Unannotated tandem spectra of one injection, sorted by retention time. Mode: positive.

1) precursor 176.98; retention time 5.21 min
strong (>30%): 176.99 166.32 166.02 165.08 158.97 156.96 154.96 140.96 138.96 134.94 132.90 126.05 123.95 122.95

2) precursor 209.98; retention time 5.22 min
strong (>30%): 158.97 158.93 148.44 142.98 134.94 133.98 126.95 124.97 116.93 115.97 107.96 107.46 106.96 97.99

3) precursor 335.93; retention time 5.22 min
strong (>30%): 328.93 312.91 310.92 297.90 294.92 294.90 292.91 276.91 274.92 257.92 242.90 237.38 225.89 198.92

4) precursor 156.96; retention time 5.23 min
strong (>30%): 142.98 133.98 124.97 116.93
medium (5-30%): 143.99 138.94 137.96 134.98 134.48 115.97 106.98 106.96 104.46 88.95

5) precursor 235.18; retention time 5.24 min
strong (>30%): 234.94 230.94 200.95 198.92 191.94 163.97 162.45 132.55 121.03 106.00 105.07 104.06 102.02 99.46

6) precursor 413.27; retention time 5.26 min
strong (>30%): 372.88 371.88 370.88 364.87 352.88 334.87 333.65 328.94 316.85 315.85 292.93 250.92 196.91 137.13

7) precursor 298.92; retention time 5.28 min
strong (>30%): 280.92 273.10 252.95 239.94 238.43 236.90 233.94 232.93 230.95 198.94 194.90 176.93 147.05 144.96

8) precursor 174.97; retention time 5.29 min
strong (>30%): 174.97 158.97 156.97 142.98 138.95 134.94 133.98 122.95 120.95 117.95 116.93 115.97 115.05 104.01

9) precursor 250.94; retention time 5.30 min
strong (>30%): 239.94 233.89 224.89 218.94 217.43 211.10 191.94 183.04 181.98 180.95 177.42 165.92 144.93 121.92

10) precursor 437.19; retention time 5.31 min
strong (>30%): 437.20 346.89
medium (5-30%): 420.86 401.90 359.90 358.89 350.87 344.90 323.88 321.31 305.83 299.89 189.03 121.10

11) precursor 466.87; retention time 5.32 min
strong (>30%): 421.85 393.19 390.86 388.36 370.89 369.84 368.89 362.35 352.87 335.87 334.88 321.94 294.87 184.07

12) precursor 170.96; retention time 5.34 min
strong (>30%): 155.45 148.98 143.09 141.04 136.93 134.94 133.98 117.94 116.93
medium (5-30%): 170.96 166.20 163.96 152.95 124.97

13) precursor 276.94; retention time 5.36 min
strong (>30%): 234.95 231.93 230.94 217.93 216.94 216.17 203.94 187.91 185.95 180.95 164.95 162.09 152.96 99.99

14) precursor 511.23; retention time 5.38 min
strong (>30%): 511.23
medium (5-30%): 510.98 466.81 450.86 448.81 405.85 402.81 385.05 384.81 377.83 377.16 339.39 336.03 322.48

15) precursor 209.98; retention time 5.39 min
strong (>30%): 206.96 195.91 194.91 192.89 158.97 143.49 142.98 140.96 137.07 124.97 122.95 120.95 115.97 105.96

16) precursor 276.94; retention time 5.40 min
strong (>30%): 254.93 252.92 244.43 243.95 234.96 231.94 213.92 204.08 200.95 180.95 160.05 158.93 141.02 134.94

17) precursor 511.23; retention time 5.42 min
strong (>30%): 511.23
medium (5-30%): 493.27 437.19 426.84 372.97 368.87 347.95 322.40 319.43 284.02 277.93 242.07 184.07 124.01

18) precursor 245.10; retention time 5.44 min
strong (>30%): 239.94 230.93 214.92 203.92 191.94 185.91 169.05 160.05 156.05 135.08 119.09 110.98 107.09 97.99

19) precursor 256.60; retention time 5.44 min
strong (>30%): 241.93 240.95 234.94 221.93 216.94 213.93 198.92 186.92 169.05 160.04 135.08 119.08 110.98 107.09

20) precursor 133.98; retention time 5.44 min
strong (>30%): 134.10 133.98 121.09 116.93 106.96 98.96 97.96 88.95
medium (5-30%): 124.98 116.97 105.96 97.99 95.02 90.52

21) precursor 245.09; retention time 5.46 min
strong (>30%): 239.93 215.94 203.92 200.13 195.91 194.91 185.90 181.77 179.00 161.00 153.96 119.09 110.98 103.95

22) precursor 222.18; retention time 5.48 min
strong (>30%): 200.43 176.98 172.97 158.97 154.96 150.96 140.96 139.97 137.97 134.94 122.95 120.95 116.93
medium (5-30%): 116.97

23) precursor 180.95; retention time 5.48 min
strong (>30%): 158.97 124.96 123.08 122.95
medium (5-30%): 176.98 151.95 144.93 141.95 140.96 134.94 116.93 113.97 113.03 104.01

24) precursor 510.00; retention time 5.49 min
strong (>30%): 451.23 442.83 442.48 425.33 423.81 410.83 396.86 391.90 385.85 378.82 378.33 370.88 364.86 288.42

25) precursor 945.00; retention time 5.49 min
strong (>30%): 945.05 944.97 862.72 830.25 824.14 796.68 747.69 717.41 707.60 490.15 459.19 357.10 283.14 143.12

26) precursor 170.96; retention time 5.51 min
strong (>30%): 170.96 163.97 154.95 152.96 136.97 136.94 134.94 132.00 116.93 106.96
medium (5-30%): 134.49

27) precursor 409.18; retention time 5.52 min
strong (>30%): 409.18
medium (5-30%): 370.90 368.89 350.88 322.33 315.34 313.51 292.91 286.42 274.90 267.90 263.95 239.93 149.13

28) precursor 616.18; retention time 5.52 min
strong (>30%): 616.18
medium (5-30%): 614.19 572.84 558.17 557.17
weak (<5%): 599.71 572.12 472.85 459.82 455.13 437.19 427.35 339.80 146.59

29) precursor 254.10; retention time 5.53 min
strong (>30%): 236.99 236.94 234.94 231.43 230.98 230.95 226.87 221.94 216.95 214.92 181.47 147.12 136.93 118.92

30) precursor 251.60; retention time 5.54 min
strong (>30%): 244.91 239.93 234.94 216.93 213.94 212.92 201.96 191.94 190.06 176.48 162.93 152.95 136.93 109.10

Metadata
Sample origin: Homo sapiens
Instrument: maXis
Preparation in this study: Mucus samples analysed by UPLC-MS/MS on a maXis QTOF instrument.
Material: sinus mucus
Study: CF sinusitis samples
